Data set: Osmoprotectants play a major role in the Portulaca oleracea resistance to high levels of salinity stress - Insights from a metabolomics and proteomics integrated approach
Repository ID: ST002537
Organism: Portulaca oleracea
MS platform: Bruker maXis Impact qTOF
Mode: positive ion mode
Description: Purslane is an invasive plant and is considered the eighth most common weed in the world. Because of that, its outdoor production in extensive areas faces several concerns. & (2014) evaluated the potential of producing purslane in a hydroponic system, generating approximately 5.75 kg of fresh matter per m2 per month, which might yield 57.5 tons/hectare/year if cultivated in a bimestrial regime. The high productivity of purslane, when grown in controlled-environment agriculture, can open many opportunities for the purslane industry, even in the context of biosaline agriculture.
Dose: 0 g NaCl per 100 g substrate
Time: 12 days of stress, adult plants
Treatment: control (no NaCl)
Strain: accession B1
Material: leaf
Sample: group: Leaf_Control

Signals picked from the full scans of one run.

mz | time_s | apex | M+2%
453.788 | 936 | 9.3e2 | -
297.243 | 937 | 1.1e3 | -
641.589 | 937 | 1.0e3 | -
659.619 | 937 | 1.3e3 | -
505.856 | 937 | 8.7e2 | -
795.728 | 938 | 1.6e3 | -
858.758 | 938 | 1.3e3 | -
704.584 | 938 | 9.5e2 | -
377.328 | 938 | 8.1e2 | -
815.654 | 939 | 1.4e3 | -
713.624 | 939 | 1.2e3 | -
306.895 | 939 | 1.2e3 | -
623.033 | 939 | 1.0e3 | -
853.858 | 939 | 9.9e2 | -
642.469 | 939 | 9.5e2 | -
933.871 | 940 | 1.1e3 | -
1038.880 | 940 | 1.0e3 | -
836.279 | 940 | 9.2e2 | -
797.917 | 940 | 8.6e2 | -
521.774 | 940 | 8.1e2 | -
794.726 | 941 | 1.9e3 | -
329.173 | 941 | 1.7e3 | -
782.725 | 942 | 1.5e3 | -
821.746 | 942 | 1.4e3 | -
758.224 | 942 | 8.7e2 | -
958.883 | 942 | 8.6e2 | -
859.760 | 942 | 8.5e2 | -
777.902 | 942 | 8.3e2 | -
664.467 | 942 | 1.0e3 | -
739.873 | 942 | 1.0e3 | -
825.699 | 942 | 8.8e2 | -
841.672 | 943 | 1.1e3 | -
781.061 | 943 | 9.6e2 | -
983.708 | 943 | 8.9e2 | -
300.898 | 943 | 8.9e2 | -
903.735 | 943 | 1.3e3 | -
325.203 | 943 | 9.2e2 | -
714.626 | 943 | 8.8e2 | -
482.407 | 944 | 1.1e3 | -
470.335 | 944 | 1.0e3 | -
359.317 | 944 | 9.9e2 | -
820.743 | 945 | 2.0e3 | -
526.558 | 945 | 1.1e3 | -
758.888 | 945 | 1.0e3 | -
809.582 | 945 | 8.5e2 | -
966.831 | 946 | 2.0e3 | -
344.228 | 946 | 9.9e2 | -
925.665 | 946 | 9.2e2 | -
523.866 | 946 | 8.5e2 | -
897.650 | 946 | 8.1e2 | -
681.496 | 946 | 1.1e3 | -
852.856 | 947 | 1.4e3 | -
708.668 | 947 | 1.3e3 | -
920.711 | 947 | 1.1e3 | -
550.630 | 947 | 9.0e2 | -
441.300 | 948 | 1.1e3 | -
522.600 | 948 | 9.4e2 | -
433.334 | 948 | 8.9e2 | -
899.783 | 948 | 1.4e3 | -
393.297 | 949 | 1.5e3 | -
491.839 | 949 | 1.3e3 | -
897.145 | 949 | 1.2e3 | -
751.540 | 949 | 9.0e2 | -
971.786 | 949 | 8.6e2 | -
842.676 | 949 | 8.0e2 | -
730.602 | 949 | 1.4e3 | -
953.799 | 949 | 8.6e2 | -
967.834 | 950 | 2.0e3 | -
987.759 | 950 | 1.2e3 | -
943.715 | 950 | 8.2e2 | -
838.601 | 951 | 1.2e3 | -
810.083 | 951 | 1.0e3 | -
780.559 | 951 | 9.8e2 | -
406.332 | 951 | 9.5e2 | -
297.243 | 951 | 8.2e2 | -
704.588 | 951 | 8.2e2 | -
922.788 | 951 | 1.4e3 | -
797.919 | 951 | 9.0e2 | -
797.249 | 951 | 8.7e2 | -
968.837 | 951 | 8.0e2 | -
868.125 | 951 | 8.0e2 | -
924.802 | 952 | 1.1e3 | -
693.497 | 952 | 8.9e2 | -
367.114 | 953 | 1.0e3 | -
855.625 | 953 | 8.6e2 | -
896.645 | 953 | 8.6e2 | -
344.229 | 953 | 8.2e2 | -
729.598 | 953 | 1.8e3 | -
958.883 | 954 | 1.3e3 | -
955.187 | 954 | 9.6e2 | -
631.581 | 954 | 9.2e2 | -
523.865 | 954 | 8.1e2 | -
395.369 | 954 | 1.7e3 | -
885.777 | 954 | 9.7e2 | -
470.335 | 954 | 8.0e2 | -
430.915 | 955 | 8.6e2 | -
1008.899 | 956 | 9.3e2 | -
913.667 | 956 | 8.8e2 | -
361.029 | 956 | 8.4e2 | -
926.168 | 956 | 8.9e2 | -
